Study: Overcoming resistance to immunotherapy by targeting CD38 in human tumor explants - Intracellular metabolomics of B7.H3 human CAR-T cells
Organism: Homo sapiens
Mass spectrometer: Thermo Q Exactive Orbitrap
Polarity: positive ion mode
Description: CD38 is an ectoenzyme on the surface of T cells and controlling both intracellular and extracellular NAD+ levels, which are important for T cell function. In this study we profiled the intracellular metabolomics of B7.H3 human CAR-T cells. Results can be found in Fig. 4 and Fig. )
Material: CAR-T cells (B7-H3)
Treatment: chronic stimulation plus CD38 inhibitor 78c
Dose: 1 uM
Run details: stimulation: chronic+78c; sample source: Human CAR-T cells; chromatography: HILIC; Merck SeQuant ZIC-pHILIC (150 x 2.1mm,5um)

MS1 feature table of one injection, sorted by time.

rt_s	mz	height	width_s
1186	239.139	1.5e6	101
1186	374.904	7.3e5	59
1186	194.085	7.0e5	61
1186	198.001	4.1e5	61
1186	241.155	3.1e5	61
1186	155.107	2.8e5	110
1186	375.938	2.4e5	46
1188	88.076	9.4e5	24
1189	380.875	1.7e6	5
1189	124.087	1.6e6	5
1189	446.847	1.2e6	5
1189	424.865	4.9e5	5
1189	402.883	4.6e5	5
1189	208.939	3.7e5	5
1189	318.901	3.5e5	5
1189	290.885	3.4e5	5
1189	356.856	2.5e5	5
1191	214.091	6.7e5	105
1195	83.061	1.7e6	18
1197	143.040	1.5e6	79
1197	351.938	4.9e5	46
1197	190.108	4.6e5	61
1197	297.961	3.1e5	59
1197	273.961	2.8e5	59
1199	261.121	3.7e5	61
1199	274.995	2.5e5	46
1200	197.017	5.5e5	61
1200	119.040	4.9e5	24
1200	194.118	3.5e5	61
